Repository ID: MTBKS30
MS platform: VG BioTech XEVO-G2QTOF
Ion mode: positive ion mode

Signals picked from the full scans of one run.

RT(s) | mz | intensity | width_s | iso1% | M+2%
72 | 139.037 | 1.2e2 | 2 | - | -
72 | 381.078 | 4.8e2 | 2 | - | -
72 | 143.032 | 2.9e2 | 2 | - | -
72 | 128.108 | 1.6e2 | 1 | - | -
72 | 134.043 | 1.2e2 | 5 | - | -
72 | 352.042 | 1.2e2 | 1 | - | -
72 | 284.132 | 1.2e2 | 8 | - | -
73 | 128.070 | 3.1e2 | 3 | - | -
73 | 259.960 | 2.7e2 | 1 | - | -
73 | 152.057 | 1.5e2 | 4 | - | -
73 | 242.141 | 1.2e2 | 2 | - | -
73 | 153.130 | 1.6e2 | 3 | - | -
73 | 146.117 | 3.7e2 | 3 | - | -
73 | 189.033 | 3.3e2 | 4 | - | -
73 | 193.927 | 1.3e2 | 3 | - | -
73 | 171.034 | 1.2e2 | 2 | - | -
74 | 146.093 | 2.0e2 | 3 | - | -
74 | 161.044 | 1.8e2 | 2 | - | -
75 | 381.084 | 3.4e2 | 3 | - | -
75 | 110.008 | 1.9e2 | 3 | - | -
75 | 157.012 | 3.5e2 | 5 | - | -
76 | 381.077 | 3.4e2 | 2 | - | -
76 | 135.945 | 2.1e2 | 6 | - | -
76 | 277.031 | 3.1e2 | 5 | - | -
76 | 144.104 | 1.7e2 | 4 | - | -
76 | 210.926 | 1.5e2 | 4 | - | -
76 | 153.127 | 1.2e2 | 1 | - | -
76 | 143.955 | 1.1e2 | 5 | - | -
77 | 335.065 | 2.5e2 | 1 | - | -
77 | 153.071 | 1.2e2 | 2 | - | -
77 | 337.095 | 4.8e2 | 3 | - | -
77 | 160.061 | 3.7e2 | 3 | - | -
77 | 172.060 | 2.1e2 | 6 | - | -
77 | 177.035 | 2.5e2 | 2 | - | -
77 | 99.044 | 1.7e2 | 2 | - | -
77 | 119.069 | 1.4e2 | 3 | - | -
77 | 166.084 | 2.9e2 | 3 | - | -
77 | 204.122 | 1.5e2 | 2 | - | -
77 | 645.169 | 1.1e2 | 2 | - | -
78 | 352.044 | 3.2e2 | 3 | - | -
78 | 157.015 | 2.1e2 | 2 | - | -
78 | 70.065 | 1.5e2 | 3 | - | -
79 | 177.039 | 2.5e2 | 2 | - | -
79 | 99.041 | 1.3e2 | 3 | - | -
79 | 172.058 | 1.4e2 | 2 | - | -
79 | 111.005 | 1.3e2 | 1 | - | -
79 | 142.122 | 4.0e2 | 4 | - | -
79 | 150.058 | 2.7e2 | 2 | - | -
79 | 405.005 | 1.6e2 | 2 | - | -
79 | 377.045 | 1.4e2 | 2 | - | -
79 | 118.942 | 1.7e2 | 1 | - | -
80 | 307.090 | 3.8e2 | 1 | - | -
80 | 229.155 | 2.9e2 | 1 | - | -
80 | 189.037 | 2.8e2 | 4 | - | -
80 | 344.089 | 2.7e2 | 2 | - | -
80 | 150.061 | 2.3e2 | 3 | - | -
80 | 188.127 | 2.0e2 | 2 | - | -
80 | 241.157 | 1.4e2 | 3 | - | -
80 | 85.030 | 1.4e2 | 1 | - | -
80 | 133.031 | 1.3e2 | 4 | - | -
80 | 159.967 | 1.2e2 | 3 | - | -
80 | 150.053 | 2.4e2 | 2 | - | -
80 | 127.042 | 1.9e2 | 3 | - | -
80 | 332.013 | 1.5e2 | 2 | - | -
80 | 188.055 | 1.7e2 | 2 | - | -
80 | 141.017 | 1.2e2 | 4 | - | -
80 | 290.016 | 1.1e2 | 2 | - | -
80 | 344.128 | 4.9e2 | 2 | - | -
80 | 198.151 | 4.7e2 | 2 | - | -
80 | 127.038 | 2.9e2 | 4 | - | -
80 | 148.060 | 2.7e2 | 2 | - | -
80 | 113.963 | 2.6e2 | 1 | - | -
80 | 129.013 | 2.5e2 | 1 | - | -
80 | 110.008 | 1.7e2 | 2 | - | -
80 | 350.025 | 1.6e2 | 2 | - | -
80 | 175.025 | 1.3e2 | 2 | - | -
80 | 188.091 | 3.0e2 | 5 | - | -
80 | 143.032 | 1.8e2 | 2 | - | -
80 | 332.019 | 1.7e2 | 1 | - | -
81 | 182.081 | 4.4e2 | 3 | - | -
81 | 115.040 | 2.0e2 | 1 | - | -
81 | 345.137 | 1.6e2 | 4 | - | -
81 | 129.018 | 4.2e2 | 13 | - | -
81 | 344.083 | 1.8e2 | 2 | - | -
81 | 381.077 | 1.5e2 | 2 | - | -
81 | 150.058 | 3.3e2 | 2 | - | -
81 | 342.169 | 1.6e2 | 2 | - | -
81 | 309.095 | 3.1e2 | 2 | - | -
81 | 145.049 | 2.2e2 | 3 | - | -
81 | 99.045 | 1.2e2 | 2 | - | -
81 | 220.118 | 1.2e2 | 1 | - | -
82 | 263.016 | 2.1e2 | 3 | - | -
82 | 284.131 | 2.0e2 | 2 | - | -
82 | 151.034 | 1.6e2 | 3 | - | -
82 | 159.970 | 1.2e2 | 2 | - | -
82 | 169.035 | 2.7e2 | 5 | - | -
82 | 175.021 | 1.6e2 | 2 | - | -
82 | 96.961 | 1.5e2 | 2 | - | -
82 | 130.121 | 1.3e2 | 2 | - | -
82 | 162.074 | 2.0e2 | 4 | - | -
82 | 309.090 | 3.8e2 | 4 | - | -
82 | 98.982 | 2.5e2 | 4 | - | -
82 | 290.009 | 1.6e2 | 2 | - | -
82 | 143.037 | 1.4e2 | 4 | - | -
83 | 188.128 | 1.8e2 | 2 | - | -
83 | 156.965 | 1.2e2 | 4 | - | -
83 | 202.951 | 3.1e2 | 3 | - | -
83 | 117.055 | 2.3e2 | 3 | - | -
83 | 381.070 | 1.8e2 | 5 | - | -
83 | 201.959 | 1.5e2 | 3 | - | -
83 | 277.061 | 1.4e2 | 4 | - | -
84 | 179.049 | 2.6e2 | 3 | - | -
84 | 144.137 | 1.4e2 | 4 | - | -
84 | 143.029 | 1.3e2 | 3 | - | -
84 | 284.138 | 1.2e2 | 5 | - | -
84 | 233.058 | 1.2e2 | 4 | - | -
84 | 231.093 | 1.2e2 | 4 | - | -
86 | 291.947 | 2.1e2 | 4 | - | -
86 | 130.124 | 2.0e2 | 3 | - | -
86 | 98.986 | 1.9e2 | 2 | - | -
86 | 143.960 | 1.4e2 | 3 | - | -
86 | 181.053 | 3.6e2 | 3 | - | -
86 | 188.089 | 2.9e2 | 3 | - | -
86 | 202.948 | 2.7e2 | 2 | - | -
86 | 154.085 | 2.7e2 | 6 | - | -
86 | 172.094 | 2.6e2 | 4 | - | -
86 | 162.079 | 2.1e2 | 2 | - | -
86 | 188.130 | 1.6e2 | 4 | - | -
87 | 201.961 | 2.6e2 | 2 | - | -
87 | 127.037 | 2.0e2 | 7 | - | -
87 | 242.137 | 1.9e2 | 3 | - | -
87 | 159.963 | 1.7e2 | 4 | - | -
87 | 149.932 | 1.2e2 | 4 | - | -
87 | 148.062 | 2.2e2 | 1 | - | -
87 | 135.946 | 2.1e2 | 1 | - | -
87 | 204.035 | 1.6e2 | 3 | - | -
87 | 97.969 | 1.2e2 | 2 | - | -
87 | 85.029 | 1.2e2 | 3 | - | -
87 | 143.963 | 1.1e2 | 3 | - | -
88 | 344.090 | 3.7e2 | 4 | - | -
88 | 199.148 | 1.9e2 | 2 | - | -
88 | 335.942 | 1.7e2 | 1 | - | -
88 | 200.159 | 1.5e2 | 1 | - | -
88 | 211.065 | 1.3e2 | 2 | - | -
88 | 174.114 | 2.7e2 | 1 | - | -
88 | 352.040 | 2.0e2 | 2 | - | -
88 | 137.048 | 2.0e2 | 1 | - | -
88 | 163.939 | 1.2e2 | 1 | - | -
88 | 291.954 | 3.9e2 | 4 | - | -
88 | 181.048 | 1.6e2 | 1 | - | -
88 | 128.019 | 1.2e2 | 3 | - | -
89 | 188.096 | 2.6e2 | 2 | - | -
89 | 182.986 | 1.7e2 | 5 | - | -
89 | 172.098 | 2.2e2 | 9 | - | -
89 | 186.958 | 1.9e2 | 1 | - | -
89 | 201.955 | 3.1e2 | 5 | - | -
89 | 147.028 | 2.1e2 | 5 | - | -
89 | 148.059 | 2.1e2 | 2 | - | -
89 | 101.057 | 2.0e2 | 1 | - | -
89 | 291.948 | 1.9e2 | 3 | - | -
89 | 242.980 | 1.3e2 | 1 | - | -
89 | 215.142 | 1.2e2 | 4 | - | -
89 | 110.008 | 1.8e2 | 4 | - | -
89 | 158.119 | 1.6e2 | 3 | - | -
89 | 156.968 | 1.4e2 | 1 | - | -
90 | 157.015 | 4.4e2 | 2 | - | -
90 | 544.072 | 1.4e2 | 1 | - | -
90 | 96.962 | 1.3e2 | 2 | - | -
90 | 128.955 | 2.0e2 | 1 | - | -
90 | 200.168 | 2.0e2 | 1 | - | -
90 | 139.961 | 1.3e2 | 1 | - | -
90 | 154.964 | 1.2e2 | 2 | - | -
90 | 332.089 | 1.6e2 | 1 | - | -
90 | 153.041 | 1.5e2 | 3 | - | -
90 | 132.140 | 1.3e2 | 2 | - | -
90 | 337.104 | 1.2e2 | 3 | - | -
90 | 135.943 | 1.6e2 | 2 | - | -
90 | 158.046 | 1.5e2 | 2 | - | -
90 | 344.094 | 3.5e2 | 1 | - | -
90 | 337.093 | 2.3e2 | 1 | - | -
90 | 190.069 | 1.7e2 | 1 | - | -
90 | 189.036 | 1.7e2 | 1 | - | -
90 | 162.077 | 1.4e2 | 2 | - | -
91 | 393.989 | 2.0e2 | 1 | - | -
91 | 135.947 | 2.0e2 | 2 | - | -
91 | 174.075 | 1.3e2 | 1 | - | -
91 | 188.090 | 4.4e2 | 3 | - | -
91 | 277.033 | 2.1e2 | 3 | - | -
91 | 153.126 | 2.1e2 | 1 | - | -
91 | 175.023 | 1.6e2 | 1 | - | -
91 | 159.967 | 1.3e2 | 1 | - | -
91 | 113.965 | 2.0e2 | 3 | - | -
91 | 263.954 | 1.9e2 | 1 | - | -
91 | 111.008 | 1.6e2 | 2 | - | -
91 | 115.038 | 1.4e2 | 1 | - | -
91 | 381.076 | 2.6e2 | 3 | - | -
91 | 118.943 | 1.4e2 | 3 | - | -
91 | 332.559 | 1.2e2 | 1 | - | -
91 | 186.954 | 2.2e2 | 2 | - | -
91 | 172.060 | 1.8e2 | 2 | - | -
